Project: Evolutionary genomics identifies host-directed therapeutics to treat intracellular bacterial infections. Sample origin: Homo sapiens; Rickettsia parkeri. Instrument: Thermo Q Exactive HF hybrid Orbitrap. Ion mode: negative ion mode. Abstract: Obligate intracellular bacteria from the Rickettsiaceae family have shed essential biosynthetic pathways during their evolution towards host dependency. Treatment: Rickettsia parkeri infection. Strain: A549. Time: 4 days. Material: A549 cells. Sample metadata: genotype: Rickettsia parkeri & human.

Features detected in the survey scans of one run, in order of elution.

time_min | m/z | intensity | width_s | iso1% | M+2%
2.71 | 182.046 | 9.9e4 | 12 | - | -
2.72 | 140.994 | 4.6e5 | 39 | - | -
2.72 | 132.016 | 3.6e5 | 6 | - | -
2.72 | 176.055 | 3.1e5 | 21 | - | -
2.73 | 336.898 | 6.6e5 | 14 | 9 | -
2.75 | 164.836 | 1.1e6 | 36 | - | -
2.75 | 334.901 | 6.1e5 | 15 | 12 | -
2.75 | 175.063 | 5.4e5 | 20 | - | -
2.75 | 92.996 | 2.1e5 | 37 | - | -
2.75 | 141.994 | 1.0e5 | 19 | - | -
2.75 | 161.842 | 9.6e4 | 16 | - | -
2.76 | 309.961 | 1.0e5 | 12 | - | -
2.77 | 183.034 | 2.9e5 | 4 | - | -
2.77 | 112.988 | 1.3e5 | 3 | - | -
2.78 | 338.895 | 2.1e5 | 14 | - | -
2.78 | 183.073 | 1.7e5 | 7 | - | -
2.78 | 128.997 | 1.3e5 | 44 | - | -
2.78 | 113.009 | 1.1e5 | 8 | - | -
2.78 | 145.031 | 3.8e5 | 11 | - | -
2.78 | 176.998 | 3.4e5 | 47 | - | -
2.78 | 90.988 | 2.3e5 | 2 | - | -
2.78 | 292.068 | 1.1e5 | 13 | - | -
2.79 | 150.026 | 4.0e5 | 4 | - | -
2.79 | 117.000 | 1.5e5 | 14 | - | -
2.79 | 239.021 | 1.5e5 | 12 | - | -
2.79 | 210.036 | 1.2e5 | 13 | - | -
2.80 | 191.073 | 1.2e6 | 8 | 8 | -
2.80 | 104.021 | 9.8e5 | 4 | - | -
2.80 | 190.077 | 3.1e5 | 8 | - | -
2.80 | 160.047 | 2.3e5 | 12 | - | -
2.80 | 189.038 | 2.2e5 | 10 | - | -
2.80 | 323.014 | 1.5e5 | 27 | - | -
2.80 | 207.046 | 1.5e5 | 10 | - | -
2.80 | 144.035 | 1.2e5 | 10 | - | -
2.80 | 304.051 | 1.2e5 | 14 | - | -
2.80 | 293.065 | 1.0e5 | 12 | - | -
2.80 | 261.077 | 9.6e4 | 8 | - | -
2.81 | 280.084 | 3.2e5 | 17 | - | -
2.81 | 178.018 | 2.1e5 | 39 | - | -
2.81 | 233.045 | 2.1e5 | 15 | - | -
2.81 | 232.049 | 1.8e5 | 13 | - | -
2.81 | 248.061 | 1.7e5 | 13 | - | -
2.81 | 183.067 | 1.4e5 | 14 | - | -
2.81 | 188.042 | 1.1e5 | 9 | - | -
2.81 | 305.048 | 1.1e5 | 16 | - | -
2.81 | 205.050 | 1.3e6 | 12 | - | -
2.81 | 204.054 | 9.7e5 | 12 | - | -
2.81 | 89.024 | 8.8e5 | 29 | - | -
2.81 | 144.992 | 6.6e5 | 47 | - | -
2.81 | 158.012 | 3.6e5 | 32 | - | -
2.81 | 183.072 | 2.9e5 | 3 | - | -
2.81 | 203.058 | 2.5e5 | 12 | - | -
2.81 | 241.011 | 2.5e5 | 34 | - | -
2.81 | 291.007 | 2.4e5 | 49 | - | -
2.81 | 160.935 | 2.3e5 | 55 | - | -
2.81 | 177.077 | 2.1e5 | 6 | - | -
2.81 | 157.051 | 1.8e5 | 8 | - | -
2.81 | 223.020 | 1.6e5 | 35 | - | -
2.81 | 113.989 | 1.5e5 | 67 | - | -
2.81 | 155.002 | 1.4e5 | 13 | - | -
2.81 | 206.049 | 1.0e5 | 5 | - | -
2.81 | 135.987 | 1.0e5 | 27 | - | -
2.81 | 391.001 | 9.9e4 | 23 | - | -
2.82 | 161.043 | 4.4e5 | 14 | - | -
2.82 | 162.982 | 2.2e5 | 52 | - | -
2.82 | 279.088 | 2.2e5 | 14 | - | -
2.82 | 139.997 | 2.2e5 | 40 | - | -
2.82 | 127.001 | 2.1e5 | 39 | - | -
2.82 | 249.057 | 2.0e5 | 11 | - | -
2.82 | 166.833 | 1.3e5 | 22 | - | -
2.82 | 391.923 | 1.0e5 | 7 | - | -
2.82 | 337.030 | 1.0e5 | 24 | - | -
2.82 | 289.012 | 9.4e4 | 12 | - | -
2.83 | 132.016 | 4.1e5 | 4 | - | -
2.83 | 380.131 | 9.5e4 | 23 | - | -
2.85 | 358.149 | 2.3e5 | 13 | - | -
2.86 | 179.014 | 2.5e5 | 41 | - | -
2.86 | 90.988 | 2.2e5 | 4 | - | -
2.86 | 310.952 | 1.6e5 | 16 | 26 | -
2.86 | 297.075 | 1.2e5 | 12 | - | -
2.86 | 370.016 | 9.6e4 | 10 | - | -
2.86 | 347.918 | 5.2e5 | 10 | - | -
2.86 | 150.026 | 5.1e5 | 4 | - | -
2.86 | 308.955 | 2.8e5 | 13 | - | -
2.86 | 276.992 | 1.8e5 | 44 | - | -
2.86 | 341.929 | 1.3e5 | 9 | - | -
2.88 | 241.041 | 4.6e5 | 15 | - | -
2.88 | 132.016 | 4.4e5 | 3 | - | -
2.88 | 91.020 | 2.4e5 | 7 | - | -
2.88 | 246.078 | 1.5e5 | 11 | - | -
2.88 | 113.007 | 1.2e5 | 11 | - | -
2.88 | 289.107 | 1.1e6 | 12 | 10 | -
2.88 | 251.070 | 7.4e5 | 15 | - | -
2.88 | 389.154 | 5.5e5 | 10 | 19 | -
2.88 | 159.008 | 5.0e5 | 32 | - | -
2.88 | 130.992 | 3.0e5 | 51 | - | -
2.88 | 217.035 | 2.1e5 | 22 | - | -
2.88 | 219.010 | 2.1e5 | 36 | - | -
2.88 | 243.038 | 1.7e5 | 14 | - | -
2.88 | 283.008 | 1.4e5 | 14 | - | -
2.88 | 221.026 | 1.4e5 | 5 | - | -
2.88 | 116.921 | 1.2e5 | 43 | - | -
2.88 | 366.166 | 1.2e5 | 8 | - | -
2.88 | 127.040 | 9.9e4 | 25 | - | -
2.88 | 272.979 | 9.3e4 | 12 | - | -
2.89 | 209.079 | 2.4e5 | 10 | - | -
2.89 | 457.068 | 1.0e5 | 8 | - | -
2.90 | 288.110 | 5.5e5 | 10 | - | -
2.90 | 329.013 | 3.9e5 | 15 | 18 | -
2.90 | 415.171 | 3.1e5 | 14 | 22 | -
2.90 | 226.995 | 2.6e5 | 120 | - | -
2.90 | 184.080 | 2.2e5 | 10 | - | -
2.90 | 261.042 | 1.5e5 | 14 | - | -
2.90 | 467.097 | 1.3e5 | 8 | - | -
2.90 | 324.010 | 1.1e5 | 11 | - | -
2.90 | 437.153 | 9.7e4 | 5 | - | -
2.90 | 264.992 | 9.6e4 | 10 | - | -
2.90 | 184.038 | 9.2e4 | 16 | - | -
2.90 | 270.100 | 4.0e5 | 11 | - | -
2.90 | 226.093 | 3.5e5 | 10 | - | -
2.90 | 305.023 | 1.1e5 | 25 | - | -
2.91 | 183.090 | 5.0e5 | 8 | - | -
2.91 | 405.017 | 9.7e4 | 13 | - | -
2.92 | 183.035 | 9.4e5 | 5 | 9 | -
2.92 | 183.073 | 4.5e5 | 13 | - | -
2.92 | 183.075 | 4.3e5 | 6 | - | -
2.92 | 236.078 | 2.5e5 | 9 | - | -
2.92 | 183.097 | 1.7e5 | 8 | - | -
2.92 | 297.092 | 1.6e5 | 9 | - | -
2.92 | 271.096 | 7.0e5 | 11 | 14 | -
2.92 | 203.021 | 5.9e5 | 32 | - | -
2.92 | 218.031 | 4.3e5 | 24 | - | -
2.92 | 219.027 | 3.1e5 | 23 | - | -
2.92 | 323.077 | 1.9e5 | 13 | - | -
2.92 | 318.984 | 1.8e5 | 13 | - | -
2.92 | 263.034 | 1.6e5 | 13 | - | -
2.92 | 301.982 | 1.6e5 | 9 | - | -
2.92 | 93.008 | 1.6e5 | 66 | - | -
2.92 | 187.061 | 1.4e5 | 10 | - | -
2.92 | 296.096 | 1.3e5 | 10 | - | -
2.92 | 349.074 | 1.3e5 | 10 | - | -
2.92 | 113.008 | 1.0e5 | 3 | - | -
2.92 | 184.132 | 1.0e5 | 4 | - | -
2.92 | 317.099 | 9.9e4 | 5 | - | -
2.93 | 145.051 | 5.1e5 | 19 | - | -
2.93 | 177.019 | 3.4e5 | 21 | - | -
2.93 | 87.009 | 3.1e5 | 10 | - | -
2.93 | 209.004 | 2.5e5 | 35 | - | -
2.93 | 103.024 | 2.1e5 | 28 | - | -
2.93 | 88.009 | 1.9e5 | 36 | - | -
2.93 | 157.016 | 1.2e5 | 16 | - | -
2.93 | 203.092 | 9.9e4 | 13 | - | -
2.94 | 133.012 | 9.7e5 | 38 | - | -
2.94 | 150.026 | 5.7e5 | 18 | - | -
2.94 | 132.016 | 4.6e5 | 5 | - | -
2.94 | 134.014 | 3.6e5 | 35 | - | -
2.94 | 142.991 | 1.4e5 | 26 | - | -
2.95 | 183.100 | 9.7e4 | 12 | - | -
2.95 | 151.023 | 1.2e6 | 19 | - | -
2.95 | 262.038 | 2.2e5 | 21 | - | -
2.96 | 358.113 | 2.2e5 | 13 | 21 | -
2.96 | 61.010 | 1.9e5 | 30 | - | -
2.96 | 202.019 | 1.4e5 | 15 | - | -
2.99 | 131.013 | 2.2e5 | 22 | - | -
2.99 | 203.015 | 1.5e5 | 15 | - | -
2.99 | 206.017 | 9.6e4 | 29 | - | -
3.01 | 89.005 | 8.0e5 | 50 | - | -
3.01 | 132.016 | 4.3e5 | 14 | - | -
3.01 | 176.023 | 2.8e5 | 20 | - | -
3.01 | 247.028 | 2.1e5 | 18 | - | -
3.01 | 220.030 | 1.9e5 | 16 | - | -
3.01 | 221.026 | 1.8e5 | 13 | - | -
3.01 | 299.896 | 1.4e5 | 20 | - | -
3.01 | 175.026 | 1.3e5 | 18 | - | -
3.02 | 249.021 | 5.4e5 | 19 | - | -
3.02 | 248.025 | 5.3e5 | 19 | - | -
3.02 | 336.862 | 3.8e5 | 19 | - | -
3.02 | 183.034 | 3.2e5 | 3 | - | -
3.02 | 87.009 | 2.8e5 | 6 | - | -
3.02 | 130.017 | 1.4e5 | 36 | - | -
3.02 | 246.026 | 1.2e5 | 13 | - | -
3.02 | 280.048 | 9.3e4 | 19 | - | -
3.03 | 301.893 | 9.6e4 | 16 | - | -
3.04 | 190.054 | 9.1e5 | 10 | - | -
3.04 | 183.075 | 1.8e5 | 2 | - | -
3.04 | 200.019 | 1.3e5 | 14 | - | -
3.05 | 183.038 | 2.2e5 | 8 | - | -
3.06 | 334.865 | 4.2e5 | 15 | - | -
3.06 | 338.858 | 1.4e5 | 19 | - | -
3.07 | 183.126 | 1.3e5 | 3 | - | -
3.08 | 135.011 | 1.3e6 | 10 | - | -
3.08 | 174.023 | 1.3e6 | 19 | - | -
3.08 | 89.024 | 8.2e5 | 5 | - | -
3.11 | 130.033 | 1.3e5 | 20 | - | -
3.11 | 231.982 | 1.0e5 | 17 | - | -
3.13 | 115.040 | 3.3e5 | 19 | - | -
3.13 | 87.009 | 2.5e5 | 7 | - | -
3.13 | 242.010 | 1.6e5 | 15 | - | -
3.13 | 138.987 | 1.2e5 | 28 | - | -
3.13 | 144.067 | 1.1e5 | 31 | - | -
